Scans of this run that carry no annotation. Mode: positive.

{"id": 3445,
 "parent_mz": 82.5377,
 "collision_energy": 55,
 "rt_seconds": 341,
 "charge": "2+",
 "mz": [148.9689, 130.9585, 121.9583, 118.0353, 100.0249, 94.0456, 82.5378, 80.9320, 80.0351, 79.0186, 76.5159, 72.0287, 71.5302, 71.0299, 67.5105, 60.9585, 56.9656, 55.0552],
 "relInt": [62, 64, 73, 63, 262, 56, 229, 76, 248, 64, 111, 78, 47, 1000, 134, 50, 967, 94]}

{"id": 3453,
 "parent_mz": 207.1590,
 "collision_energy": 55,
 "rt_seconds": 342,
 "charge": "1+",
 "mz": [199.0545, 198.0014, 197.0390, 184.9695, 181.0441, 174.9851, 162.0377, 158.9901, 156.9745, 130.0652, 120.0237, 104.0499, 97.0082, 92.0583, 91.0548, 78.9978, 57.0708, 56.9656],
 "relInt": [34, 83, 66, 507, 66, 1000, 40, 63, 132, 48, 34, 39, 174, 50, 527, 33, 34, 86]}

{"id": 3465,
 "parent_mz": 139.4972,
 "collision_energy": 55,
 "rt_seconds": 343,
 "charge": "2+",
 "mz": [236.2396, 220.2657, 204.3941, 184.9423, 174.9854, 121.0290, 116.9717, 116.9666, 111.6090, 98.8981, 93.0705, 88.1433, 77.1898, 69.0343, 68.9979, 68.3486, 56.9657, 54.4747],
 "relInt": [214, 212, 917, 210, 1000, 219, 381, 936, 212, 729, 222, 218, 214, 331, 316, 240, 228, 208]}

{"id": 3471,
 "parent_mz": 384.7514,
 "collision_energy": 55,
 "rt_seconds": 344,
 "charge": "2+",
 "mz": [374.1389, 356.1282, 209.0560, 202.1078, 180.0890, 179.0856, 178.0779, 145.0497, 143.9303, 102.0918, 91.0548, 89.0602, 86.0971, 84.0814, 81.0705, 70.0659, 65.5985, 65.5966],
 "relInt": [118, 97, 130, 90, 94, 1000, 184, 166, 87, 161, 281, 247, 211, 194, 107, 251, 97, 88]}

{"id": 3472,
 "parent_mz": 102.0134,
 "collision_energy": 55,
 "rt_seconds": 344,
 "mz": [102.0136, 97.0081, 78.9977, 60.9873],
 "relInt": [24, 1000, 308, 111]}

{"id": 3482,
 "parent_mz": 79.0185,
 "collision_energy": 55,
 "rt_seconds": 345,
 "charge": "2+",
 "mz": [120.0239, 116.9259, 113.9641, 97.0082, 95.0498, 88.2068, 88.0237, 85.5212, 79.0186, 76.5159, 72.9380, 71.1534, 68.3158, 67.5107, 65.6526, 63.9985, 56.9656, 53.0394],
 "relInt": [157, 25, 36, 1000, 81, 22, 34, 35, 31, 144, 23, 21, 22, 84, 21, 21, 577, 33]}

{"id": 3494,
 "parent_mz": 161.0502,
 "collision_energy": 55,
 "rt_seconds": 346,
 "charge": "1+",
 "mz": [161.0504, 144.0810, 143.0731, 138.0343, 136.0549, 132.0810, 120.0239, 118.0655, 118.0448, 117.0702, 115.0545, 114.9713, 105.0703, 97.0082, 91.0548, 84.9604, 78.9977, 56.9656],
 "relInt": [130, 207, 25, 1000, 35, 15, 105, 22, 14, 27, 16, 15, 23, 104, 17, 27, 34, 15]}

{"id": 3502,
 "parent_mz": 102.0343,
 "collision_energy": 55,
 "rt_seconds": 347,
 "mz": [97.0081, 78.9977, 60.9873],
 "relInt": [1000, 303, 96]}

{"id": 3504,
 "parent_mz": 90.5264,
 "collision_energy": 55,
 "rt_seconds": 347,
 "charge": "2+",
 "mz": [131.9745, 113.9639, 88.6011, 87.0047, 85.5209, 84.7101, 81.0888, 74.4544, 71.5156, 71.5134, 71.4219, 68.9529, 68.6800, 65.0394, 63.4982, 58.8316, 58.0804, 56.9656],
 "relInt": [78, 227, 69, 72, 112, 69, 76, 70, 65, 78, 72, 1000, 71, 404, 66, 67, 62, 357]}

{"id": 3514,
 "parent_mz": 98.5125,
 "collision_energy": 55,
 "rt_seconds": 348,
 "mz": [90.9484, 87.0046, 81.0706, 79.0548, 74.9760, 72.9379, 70.0659, 68.9528, 67.9525, 56.9656, 56.9431],
 "relInt": [18, 28, 47, 14, 12, 40, 44, 211, 13, 1000, 20]}

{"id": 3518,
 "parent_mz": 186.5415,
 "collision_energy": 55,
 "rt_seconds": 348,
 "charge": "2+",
 "mz": [304.8814, 304.8608, 203.2233, 203.2120, 181.0655, 176.0135, 168.0640, 159.0919, 140.1071, 125.0029, 97.0083, 91.0547, 88.0222, 84.9604, 83.0862, 71.2355, 56.9656, 55.9353],
 "relInt": [227, 193, 248, 454, 234, 366, 202, 250, 229, 181, 460, 267, 1000, 251, 209, 176, 321, 187]}

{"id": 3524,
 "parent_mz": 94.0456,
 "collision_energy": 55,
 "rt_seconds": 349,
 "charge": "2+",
 "mz": [171.9850, 166.9794, 150.9659, 148.9690, 132.9555, 130.9585, 123.9550, 121.9581, 104.9084, 102.5095, 92.0002, 91.4818, 91.0017, 81.9966, 80.9320, 71.0298, 68.0503, 67.0550],
 "relInt": [211, 82, 325, 1000, 204, 633, 162, 471, 79, 115, 192, 67, 525, 98, 96, 74, 107, 134]}

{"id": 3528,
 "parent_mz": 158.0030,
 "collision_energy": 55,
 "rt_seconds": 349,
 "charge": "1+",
 "mz": [148.0185, 130.0082, 125.0028, 120.0239, 106.9924, 102.0136, 97.0082, 78.9977, 63.0029, 60.9873],
 "relInt": [40, 51, 604, 69, 383, 17, 1000, 406, 13, 37]}

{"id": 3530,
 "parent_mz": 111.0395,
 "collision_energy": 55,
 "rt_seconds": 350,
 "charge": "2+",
 "mz": [204.6798, 106.0046, 105.5366, 105.0039, 102.0224, 101.0254, 100.0249, 96.5314, 95.0610, 88.9530, 87.9942, 86.9934, 83.0611, 71.3399, 71.3066, 70.9425, 69.0706, 68.9528],
 "relInt": [489, 298, 515, 886, 208, 226, 370, 604, 464, 203, 216, 349, 207, 156, 160, 309, 168, 1000]}

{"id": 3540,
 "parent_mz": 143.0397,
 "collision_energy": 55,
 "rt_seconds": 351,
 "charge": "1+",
 "mz": [138.0344, 120.0239, 112.0059, 102.0134, 97.0082, 84.9603, 84.9510, 78.9978, 71.1021, 71.0442, 60.9873],
 "relInt": [619, 936, 68, 86, 1000, 179, 72, 338, 78, 83, 186]}

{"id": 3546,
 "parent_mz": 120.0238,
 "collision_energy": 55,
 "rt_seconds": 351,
 "mz": [120.0241, 103.0548, 97.0082, 91.0549, 70.0700],
 "relInt": [614, 865, 1000, 739, 356]}

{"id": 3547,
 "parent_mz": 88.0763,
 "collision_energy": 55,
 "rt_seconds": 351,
 "mz": [88.0763, 70.0660, 67.9525],
 "relInt": [1000, 10, 11]}

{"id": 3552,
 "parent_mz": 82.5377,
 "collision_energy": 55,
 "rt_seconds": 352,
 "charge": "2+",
 "mz": [148.9689, 121.9582, 118.0351, 100.0249, 82.5377, 80.9320, 80.5355, 80.0351, 79.0185, 76.5158, 72.0287, 71.5302, 71.0298, 67.5107, 62.0246, 59.5219, 56.9656, 55.0551],
 "relInt": [68, 81, 52, 251, 272, 47, 50, 257, 58, 149, 176, 97, 1000, 216, 56, 52, 998, 117]}

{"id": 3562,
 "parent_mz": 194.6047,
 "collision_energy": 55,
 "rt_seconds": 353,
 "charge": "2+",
 "mz": [241.0863, 214.0753, 205.0763, 184.9818, 177.0700, 174.9854, 167.0857, 166.9713, 165.0702, 156.9871, 152.0621, 150.9764, 138.0549, 135.0442, 109.9591, 108.9613, 105.0453, 56.9656],
 "relInt": [113, 61, 83, 153, 130, 66, 1000, 649, 149, 120, 96, 242, 58, 288, 243, 53, 53, 232]}

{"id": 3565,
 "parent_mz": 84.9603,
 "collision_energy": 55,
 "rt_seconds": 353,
 "mz": [84.9603, 79.0970, 74.9760, 71.9526, 71.0823, 69.0343, 67.0550, 60.9873, 60.9739, 60.9533, 56.9656, 56.0503],
 "relInt": [981, 11, 18, 239, 12, 23, 33, 14, 12, 12, 1000, 55]}

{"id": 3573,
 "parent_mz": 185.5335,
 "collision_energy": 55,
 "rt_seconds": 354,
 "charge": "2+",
 "mz": [304.8678, 202.6788, 202.6673, 176.0136, 174.9851, 168.0640, 167.0605, 157.0761, 129.0702, 125.9865, 102.9708, 86.0970, 86.0607, 84.9603, 72.0815, 72.0451, 70.0658, 56.9656],
 "relInt": [263, 179, 239, 184, 499, 135, 914, 199, 150, 121, 207, 186, 154, 1000, 131, 145, 234, 185]}

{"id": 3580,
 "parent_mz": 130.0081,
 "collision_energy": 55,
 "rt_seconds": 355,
 "mz": [130.0084, 125.0028, 120.0239, 106.9923, 102.0135, 97.0081, 88.1127, 78.9977, 60.9873],
 "relInt": [12, 15, 231, 12, 40, 1000, 25, 274, 87]}

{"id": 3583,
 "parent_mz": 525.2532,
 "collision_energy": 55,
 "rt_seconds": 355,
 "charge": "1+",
 "mz": [304.8660, 187.0902, 180.0889, 179.0857, 178.0779, 169.0975, 155.1179, 151.0868, 127.0867, 123.0554, 112.0761, 110.0968, 95.0609, 86.0607, 84.0814, 84.0449, 72.0815, 70.0659],
 "relInt": [17, 36, 63, 1000, 254, 17, 27, 461, 15, 15, 24, 16, 30, 33, 22, 15, 80, 33]}

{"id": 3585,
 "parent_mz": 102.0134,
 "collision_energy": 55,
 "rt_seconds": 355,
 "mz": [102.0135, 97.0081, 78.9977, 60.9873],
 "relInt": [23, 1000, 309, 122]}

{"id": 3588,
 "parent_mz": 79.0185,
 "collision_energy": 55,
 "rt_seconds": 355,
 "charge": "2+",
 "mz": [143.8194, 120.0239, 113.9641, 99.5317, 97.0290, 97.0081, 95.0498, 90.9484, 88.0239, 85.5211, 79.0220, 76.5159, 72.9379, 67.5107, 64.4490, 60.9873, 60.0453, 56.9656],
 "relInt": [22, 136, 45, 23, 24, 1000, 89, 24, 62, 55, 31, 116, 35, 97, 20, 44, 38, 400]}

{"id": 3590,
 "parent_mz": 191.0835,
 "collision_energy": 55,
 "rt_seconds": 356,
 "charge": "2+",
 "mz": [245.0810, 227.0710, 226.9658, 208.9552, 181.5191, 170.9759, 168.0678, 152.9652, 146.0967, 144.0812, 134.9550, 130.0652, 120.0811, 105.9635, 105.0704, 91.0549, 84.9604, 56.9656],
 "relInt": [152, 321, 133, 488, 167, 381, 129, 369, 122, 138, 135, 304, 275, 1000, 877, 735, 124, 261]}

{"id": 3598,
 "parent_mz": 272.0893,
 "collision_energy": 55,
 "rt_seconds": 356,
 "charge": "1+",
 "mz": [244.9487, 235.0867, 206.0061, 196.0215, 190.0111, 182.9901, 178.0614, 174.9851, 174.0058, 173.0058, 168.9743, 166.9952, 157.0110, 154.9952, 111.0559, 91.0549, 88.0222, 84.9604],
 "relInt": [39, 42, 54, 103, 103, 336, 42, 104, 33, 1000, 147, 601, 33, 197, 29, 37, 59, 28]}

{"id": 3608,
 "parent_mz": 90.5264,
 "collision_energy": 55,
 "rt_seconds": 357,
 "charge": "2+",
 "mz": [159.8591, 131.9745, 123.0349, 113.9641, 111.9595, 97.9963, 87.0046, 84.6956, 74.4780, 72.9378, 71.4695, 68.9529, 66.0188, 65.0394, 64.6613, 62.2992, 58.6034, 56.9656],
 "relInt": [62, 149, 65, 434, 59, 58, 183, 59, 58, 128, 66, 1000, 63, 241, 62, 66, 63, 351]}

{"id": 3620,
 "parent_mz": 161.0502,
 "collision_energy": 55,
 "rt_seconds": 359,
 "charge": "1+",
 "mz": [161.0504, 144.0810, 138.0343, 136.0549, 125.0028, 120.0239, 118.0656, 118.0449, 105.0705, 97.0082, 91.0548, 84.9604, 78.9978, 56.9657],
 "relInt": [131, 30, 1000, 30, 13, 106, 13, 16, 16, 82, 14, 22, 37, 16]}

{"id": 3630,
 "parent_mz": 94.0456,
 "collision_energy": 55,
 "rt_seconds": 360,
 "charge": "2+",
 "mz": [171.9848, 162.9845, 150.9658, 148.9690, 139.9685, 132.9554, 130.9586, 123.9550, 121.9582, 104.9082, 102.5096, 99.5366, 92.0001, 91.4821, 91.0548, 91.0017, 80.9322, 67.0550],
 "relInt": [148, 66, 319, 1000, 65, 230, 500, 162, 522, 91, 175, 62, 214, 64, 82, 606, 91, 161]}

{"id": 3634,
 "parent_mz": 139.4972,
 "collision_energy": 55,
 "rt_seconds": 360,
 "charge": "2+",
 "mz": [174.9851, 168.4449, 165.6876, 149.0385, 116.9717, 116.9666, 98.8982, 69.0454, 69.0343, 68.9978, 68.4644, 68.4578, 63.5131, 60.8935, 58.6108, 56.9657, 56.6392, 56.5808],
 "relInt": [1000, 107, 106, 114, 160, 372, 220, 112, 284, 184, 133, 99, 107, 102, 103, 131, 107, 132]}

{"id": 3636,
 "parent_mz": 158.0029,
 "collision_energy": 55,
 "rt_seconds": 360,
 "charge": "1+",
 "mz": [148.0184, 130.0081, 125.0028, 120.0239, 106.9924, 102.0136, 97.0081, 78.9977, 63.0029, 60.9873],
 "relInt": [41, 38, 573, 81, 378, 13, 1000, 375, 17, 27]}

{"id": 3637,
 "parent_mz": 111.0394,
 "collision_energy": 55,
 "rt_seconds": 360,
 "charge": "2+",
 "mz": [207.2800, 207.2708, 158.0190, 107.0013, 106.0045, 105.5365, 105.0037, 100.0249, 96.5314, 95.0610, 88.9530, 86.9934, 70.9425, 69.0708, 68.9979, 68.9529, 65.7933, 55.0550],
 "relInt": [180, 165, 128, 227, 415, 430, 801, 303, 732, 221, 136, 392, 186, 140, 289, 1000, 156, 166]}

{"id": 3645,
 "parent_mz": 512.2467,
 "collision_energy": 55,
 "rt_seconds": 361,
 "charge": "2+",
 "mz": [571.7560, 304.8704, 206.5324, 206.5231, 201.0693, 180.0892, 179.0859, 178.0780, 171.5012, 169.0976, 155.1179, 130.0652, 127.0871, 112.1124, 112.0398, 110.0967, 84.0814, 72.0814],
 "relInt": [17, 23, 23, 16, 55, 127, 1000, 408, 16, 81, 18, 18, 75, 21, 26, 18, 42, 49]}

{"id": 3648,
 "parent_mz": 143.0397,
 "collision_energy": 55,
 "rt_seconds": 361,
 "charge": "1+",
 "mz": [143.0400, 138.0342, 134.9049, 120.0241, 116.9678, 106.9529, 102.0135, 100.9128, 97.0083, 84.9603, 78.9978, 66.0420, 61.0738, 60.9873],
 "relInt": [170, 938, 101, 994, 105, 138, 118, 95, 1000, 259, 442, 120, 93, 151]}

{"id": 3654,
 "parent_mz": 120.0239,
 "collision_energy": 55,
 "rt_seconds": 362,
 "mz": [120.0242, 103.0547, 97.0082, 91.0550, 84.8936, 65.8961],
 "relInt": [483, 590, 1000, 784, 276, 341]}

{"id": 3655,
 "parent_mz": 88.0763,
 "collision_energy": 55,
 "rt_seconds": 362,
 "mz": [88.0763, 85.0260, 81.1095, 70.0659, 52.9498],
 "relInt": [1000, 6, 6, 12, 5]}

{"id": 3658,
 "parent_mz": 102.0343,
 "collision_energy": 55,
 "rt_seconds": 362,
 "mz": [97.0082, 78.9978, 60.9873],
 "relInt": [1000, 322, 116]}

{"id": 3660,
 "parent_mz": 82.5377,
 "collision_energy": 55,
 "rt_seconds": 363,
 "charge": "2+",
 "mz": [148.9692, 130.9585, 121.9581, 118.0353, 100.0248, 82.5378, 81.0338, 80.9321, 80.0351, 79.0186, 76.5159, 72.0285, 71.5302, 71.0299, 67.5107, 58.5054, 56.9656, 55.0551],
 "relInt": [81, 80, 105, 42, 279, 186, 50, 45, 269, 42, 99, 105, 92, 840, 202, 47, 1000, 108]}

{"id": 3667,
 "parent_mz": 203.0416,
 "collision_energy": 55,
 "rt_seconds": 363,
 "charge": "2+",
 "mz": [205.7943, 200.5387, 193.0268, 190.5245, 190.0205, 189.5326, 189.0311, 182.0207, 181.5193, 181.0156, 180.9602, 180.0261, 173.0058, 172.5138, 121.0432, 99.0446, 84.9603, 56.9656],
 "relInt": [129, 197, 147, 96, 119, 190, 938, 156, 1000, 375, 130, 174, 202, 203, 93, 136, 128, 116]}

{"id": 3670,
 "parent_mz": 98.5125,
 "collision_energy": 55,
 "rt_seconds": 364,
 "mz": [90.9483, 87.0047, 81.0706, 79.0550, 72.9380, 71.0500, 70.9273, 70.0659, 68.9528, 67.9526, 60.9222, 60.9201, 57.9356, 56.9656, 56.9431],
 "relInt": [26, 16, 36, 11, 44, 22, 12, 39, 266, 15, 11, 18, 13, 1000, 26]}

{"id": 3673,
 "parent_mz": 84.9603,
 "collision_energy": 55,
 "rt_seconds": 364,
 "mz": [84.9604, 78.9979, 74.9762, 71.9527, 67.0550, 56.9656, 56.0503],
 "relInt": [1000, 14, 10, 230, 18, 971, 36]}

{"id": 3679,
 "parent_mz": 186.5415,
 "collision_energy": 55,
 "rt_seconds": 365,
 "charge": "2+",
 "mz": [304.8776, 261.0558, 203.3424, 176.0137, 163.0188, 159.0915, 139.0184, 130.0653, 118.0655, 105.0705, 97.0081, 91.0549, 88.0222, 84.9604, 83.0863, 72.0816, 56.9657, 55.0551],
 "relInt": [494, 200, 460, 413, 239, 213, 202, 1000, 297, 280, 409, 504, 968, 208, 337, 235, 400, 236]}

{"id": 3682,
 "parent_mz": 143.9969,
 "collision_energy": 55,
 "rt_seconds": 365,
 "mz": [142.1646, 138.0344, 126.0699, 121.9666, 120.0239, 102.9708, 102.0135, 97.0083, 94.9471, 84.9603, 78.9978, 65.8958, 62.9299, 60.9847, 60.9604],
 "relInt": [128, 542, 114, 1000, 541, 155, 141, 665, 129, 670, 206, 120, 614, 120, 128]}

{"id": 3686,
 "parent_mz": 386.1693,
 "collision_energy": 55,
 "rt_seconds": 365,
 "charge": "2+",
 "mz": [345.0548, 230.9934, 222.9191, 214.9982, 207.3241, 180.0892, 179.0858, 178.0775, 130.0655, 120.0811, 116.0708, 107.0496, 91.0548, 86.0970, 84.0813, 73.0291, 70.0659, 69.0706],
 "relInt": [125, 245, 109, 623, 131, 114, 1000, 388, 121, 115, 113, 145, 188, 187, 135, 298, 490, 108]}

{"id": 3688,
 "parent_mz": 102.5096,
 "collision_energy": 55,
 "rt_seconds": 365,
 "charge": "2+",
 "mz": [120.0239, 97.0081, 78.9977, 60.9873],
 "relInt": [193, 1000, 348, 111]}

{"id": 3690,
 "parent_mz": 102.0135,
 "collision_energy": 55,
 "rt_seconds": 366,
 "mz": [102.0135, 97.0081, 78.9977, 60.9873],
 "relInt": [22, 1000, 319, 106]}

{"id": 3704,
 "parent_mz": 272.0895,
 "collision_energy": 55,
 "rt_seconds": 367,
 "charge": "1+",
 "mz": [206.0064, 196.0220, 191.9905, 190.0114, 182.9903, 181.0109, 178.0116, 174.9850, 174.0055, 173.0060, 168.9745, 166.9954, 158.9899, 157.0111, 156.9746, 154.9953, 148.9850, 88.0221],
 "relInt": [48, 100, 15, 96, 306, 13, 31, 74, 18, 1000, 112, 607, 17, 20, 11, 210, 14, 22]}

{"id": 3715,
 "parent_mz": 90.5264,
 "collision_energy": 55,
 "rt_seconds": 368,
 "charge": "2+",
 "mz": [143.5582, 131.9747, 113.9641, 96.5315, 88.0238, 87.0048, 76.5158, 72.9379, 68.9528, 68.5024, 68.4916, 67.5107, 65.9848, 65.8868, 65.8428, 65.0394, 62.0233, 56.9656],
 "relInt": [116, 255, 877, 136, 135, 350, 157, 310, 1000, 129, 130, 133, 112, 116, 120, 240, 110, 726]}

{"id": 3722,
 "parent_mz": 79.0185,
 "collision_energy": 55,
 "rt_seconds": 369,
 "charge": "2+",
 "mz": [144.2010, 120.0240, 118.8275, 113.9641, 97.0081, 95.0497, 88.0238, 85.5211, 76.5158, 74.1396, 72.9379, 71.2091, 68.3534, 67.5107, 65.6716, 60.9873, 60.0453, 56.9656],
 "relInt": [20, 127, 22, 46, 1000, 59, 56, 57, 194, 20, 44, 26, 25, 89, 23, 41, 47, 416]}

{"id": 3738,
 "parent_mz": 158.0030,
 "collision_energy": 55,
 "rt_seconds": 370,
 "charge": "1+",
 "mz": [148.0185, 130.0083, 125.0028, 120.0240, 106.9924, 102.0137, 99.0446, 97.0082, 78.9977, 60.9873],
 "relInt": [35, 38, 536, 78, 358, 16, 38, 1000, 381, 33]}

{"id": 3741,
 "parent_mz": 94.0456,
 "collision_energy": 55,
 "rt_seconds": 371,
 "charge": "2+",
 "mz": [173.9819, 171.9848, 150.9659, 148.9690, 139.9686, 132.9553, 130.9585, 123.9551, 121.9583, 102.5096, 92.0001, 91.4820, 91.0548, 91.0018, 90.5314, 81.9965, 80.9319, 67.0551],
 "relInt": [70, 187, 297, 1000, 109, 245, 593, 121, 608, 287, 136, 78, 73, 536, 86, 62, 130, 181]}

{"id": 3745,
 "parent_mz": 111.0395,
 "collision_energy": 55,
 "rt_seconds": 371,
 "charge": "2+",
 "mz": [206.6010, 162.2869, 106.0047, 105.5367, 105.0039, 100.0250, 96.5315, 95.0609, 88.9533, 87.9942, 86.9934, 80.7494, 74.0953, 70.9426, 69.0707, 68.9980, 68.9528, 53.4374],
 "relInt": [367, 175, 376, 610, 1000, 478, 558, 265, 164, 180, 242, 162, 186, 450, 271, 306, 957, 163]}

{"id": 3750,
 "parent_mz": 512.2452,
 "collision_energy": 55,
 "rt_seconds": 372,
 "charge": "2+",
 "mz": [316.9019, 240.1703, 206.6579, 206.6486, 201.0696, 180.0891, 179.0859, 178.0779, 169.0973, 159.0592, 153.1025, 128.0905, 127.0869, 120.0809, 112.1125, 96.8682, 84.0814, 72.0816],
 "relInt": [13, 17, 22, 22, 51, 149, 1000, 464, 95, 15, 16, 14, 61, 17, 20, 13, 34, 50]}

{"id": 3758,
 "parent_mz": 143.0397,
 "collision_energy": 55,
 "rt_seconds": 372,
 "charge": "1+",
 "mz": [143.0399, 138.0344, 124.0179, 120.0241, 110.9825, 97.0082, 97.0050, 84.9603, 83.0871, 78.9977, 60.9874, 60.9417, 58.9845],
 "relInt": [106, 947, 100, 1000, 94, 945, 122, 234, 113, 371, 189, 99, 90]}

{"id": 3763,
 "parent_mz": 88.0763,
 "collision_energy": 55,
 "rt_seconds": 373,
 "mz": [88.0764, 70.0659],
 "relInt": [1000, 9]}

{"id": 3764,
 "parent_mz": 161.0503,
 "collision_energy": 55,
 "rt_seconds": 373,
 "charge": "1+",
 "mz": [161.0504, 138.0344, 136.0552, 120.0240, 118.0447, 105.0705, 100.0480, 99.0447, 97.0082, 84.9605, 78.9978],
 "relInt": [136, 1000, 25, 105, 10, 12, 24, 13, 90, 17, 24]}

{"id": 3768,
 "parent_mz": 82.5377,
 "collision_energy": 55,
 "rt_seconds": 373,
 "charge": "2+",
 "mz": [148.9688, 130.9586, 123.9546, 121.9581, 118.0352, 100.0248, 82.5378, 80.9321, 80.0351, 79.0186, 76.5159, 72.0286, 71.5303, 71.0299, 67.5107, 58.5053, 56.9656, 55.0551],
 "relInt": [125, 61, 52, 99, 68, 283, 234, 70, 246, 73, 115, 70, 89, 1000, 220, 49, 906, 68]}

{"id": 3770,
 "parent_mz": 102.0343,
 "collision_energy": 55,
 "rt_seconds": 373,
 "mz": [97.0081, 78.9977, 60.9873],
 "relInt": [1000, 324, 114]}

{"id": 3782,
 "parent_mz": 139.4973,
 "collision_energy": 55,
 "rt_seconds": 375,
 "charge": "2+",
 "mz": [277.6400, 210.8007, 203.4397, 174.9851, 156.9749, 130.3145, 116.9719, 116.9665, 98.8981, 93.0703, 83.0498, 74.0811, 69.0343, 68.4020, 68.3491, 65.2916, 56.9657, 54.8942],
 "relInt": [124, 128, 581, 1000, 154, 129, 148, 265, 286, 131, 180, 125, 462, 118, 126, 112, 132, 129]}

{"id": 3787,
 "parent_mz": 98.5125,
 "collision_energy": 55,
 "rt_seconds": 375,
 "mz": [90.9483, 87.0047, 81.0706, 79.0551, 74.9761, 72.9379, 70.0659, 68.9528, 56.9656, 56.9431, 55.0188],
 "relInt": [20, 23, 43, 15, 13, 47, 33, 165, 1000, 23, 26]}

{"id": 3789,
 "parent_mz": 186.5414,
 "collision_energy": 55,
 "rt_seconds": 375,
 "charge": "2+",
 "mz": [207.0181, 189.0072, 176.0138, 160.0183, 145.0763, 144.0812, 130.0653, 118.0654, 115.0545, 105.0704, 97.0081, 91.0547, 88.0221, 87.0446, 84.9603, 83.0863, 56.9657, 55.9352],
 "relInt": [262, 212, 342, 226, 453, 184, 410, 296, 194, 816, 583, 562, 1000, 218, 217, 307, 366, 197]}

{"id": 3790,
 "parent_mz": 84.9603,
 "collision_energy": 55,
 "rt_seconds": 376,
 "mz": [84.9604, 71.9526, 69.0342, 67.0551, 60.8862, 56.9656, 56.0503],
 "relInt": [980, 223, 12, 24, 12, 1000, 40]}

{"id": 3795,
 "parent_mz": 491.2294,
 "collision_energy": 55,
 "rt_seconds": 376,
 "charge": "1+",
 "mz": [351.3836, 304.8685, 290.1028, 180.0891, 179.0859, 178.0780, 130.0656, 119.0858, 110.0717, 91.0550, 84.0814, 83.0611, 70.0659, 68.0362],
 "relInt": [17, 22, 17, 68, 1000, 593, 28, 21, 277, 21, 30, 30, 41, 19]}

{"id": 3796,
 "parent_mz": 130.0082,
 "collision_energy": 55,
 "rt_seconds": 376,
 "mz": [130.0082, 128.0624, 125.0031, 120.0240, 106.9924, 102.0135, 97.0082, 88.1127, 78.9977, 60.9873],
 "relInt": [14, 21, 13, 241, 11, 25, 1000, 28, 238, 72]}

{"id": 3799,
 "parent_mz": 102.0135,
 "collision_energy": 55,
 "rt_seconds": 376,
 "mz": [102.0135, 97.0081, 78.9977, 60.9873],
 "relInt": [26, 1000, 323, 109]}

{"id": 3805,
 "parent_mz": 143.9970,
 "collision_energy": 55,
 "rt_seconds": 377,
 "mz": [138.0346, 121.9667, 120.0239, 97.0589, 97.0081, 93.9474, 84.9603, 78.9978, 62.9299, 60.9874],
 "relInt": [788, 1000, 531, 144, 874, 140, 899, 387, 649, 236]}

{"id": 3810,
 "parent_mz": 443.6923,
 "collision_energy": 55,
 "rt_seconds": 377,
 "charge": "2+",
 "mz": [237.1236, 202.1072, 188.0918, 180.0891, 179.0859, 178.0779, 159.0653, 156.0768, 145.0498, 136.0759, 120.0811, 110.0717, 99.0447, 88.0763, 86.0970, 73.0292, 70.0660, 69.0707],
 "relInt": [54, 58, 47, 151, 1000, 506, 109, 172, 136, 61, 74, 168, 71, 86, 50, 48, 173, 189]}

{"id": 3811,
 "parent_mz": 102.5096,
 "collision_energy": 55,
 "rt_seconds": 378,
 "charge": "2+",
 "mz": [120.0239, 97.0081, 78.9977, 60.9873],
 "relInt": [183, 1000, 335, 123]}

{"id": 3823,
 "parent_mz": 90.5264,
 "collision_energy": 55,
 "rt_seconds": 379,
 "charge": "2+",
 "mz": [131.9747, 115.9647, 114.6534, 113.9642, 107.4762, 104.2651, 98.5125, 97.1511, 87.0047, 77.9296, 76.5160, 74.3210, 72.9379, 71.3425, 71.3282, 68.9529, 67.5108, 56.9657],
 "relInt": [157, 63, 58, 540, 64, 59, 114, 61, 191, 62, 129, 59, 108, 62, 71, 1000, 93, 330]}

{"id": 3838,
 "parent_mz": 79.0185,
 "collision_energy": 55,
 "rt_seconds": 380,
 "mz": [79.0218, 79.0187, 77.0684, 76.5159, 74.2309, 72.9379, 67.5107, 65.7787, 60.9872, 60.2540, 60.0452, 58.6633, 58.6579, 58.5054, 56.9656, 56.5374, 53.0394, 50.9799],
 "relInt": [59, 70, 42, 338, 46, 99, 133, 38, 98, 33, 96, 42, 43, 60, 1000, 43, 51, 45]}

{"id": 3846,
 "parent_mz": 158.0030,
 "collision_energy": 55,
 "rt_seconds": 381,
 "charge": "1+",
 "mz": [148.0188, 130.0082, 125.0028, 120.0240, 106.9924, 102.0135, 99.0444, 99.0125, 97.0081, 78.9977, 63.0030, 60.9873],
 "relInt": [35, 49, 569, 77, 430, 16, 19, 10, 1000, 412, 10, 29]}

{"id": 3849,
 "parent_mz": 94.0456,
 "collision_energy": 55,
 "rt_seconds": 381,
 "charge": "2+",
 "mz": [173.9820, 171.9851, 166.9798, 150.9660, 148.9690, 139.9687, 132.9554, 130.9585, 123.9552, 121.9583, 102.5096, 100.0072, 98.9425, 92.0003, 91.0549, 91.0018, 80.9321, 67.0551],
 "relInt": [73, 202, 72, 353, 1000, 109, 183, 526, 165, 492, 217, 63, 62, 153, 92, 586, 127, 155]}

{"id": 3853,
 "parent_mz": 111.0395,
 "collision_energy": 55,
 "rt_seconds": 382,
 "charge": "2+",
 "mz": [206.6021, 118.0353, 108.0392, 107.0013, 106.0044, 105.5365, 105.0037, 100.0249, 96.5314, 93.0705, 88.9530, 87.9941, 86.9933, 70.9426, 69.0706, 68.9529, 56.9656, 55.0551],
 "relInt": [378, 203, 365, 209, 392, 540, 908, 512, 677, 233, 240, 277, 462, 719, 280, 1000, 241, 269]}

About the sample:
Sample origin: Bacteroides fragilis
Instrument: Thermo Q-Exactive HF
Study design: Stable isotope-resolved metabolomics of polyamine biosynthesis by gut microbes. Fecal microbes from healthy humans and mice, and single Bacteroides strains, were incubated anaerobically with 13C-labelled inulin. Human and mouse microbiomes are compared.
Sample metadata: treatment: 13C-labelled inulin tracer; strain: ATCC 25285; material: microbial cells; method: Fmoc-derivatization-LC-HRMS; time: 24 h
Data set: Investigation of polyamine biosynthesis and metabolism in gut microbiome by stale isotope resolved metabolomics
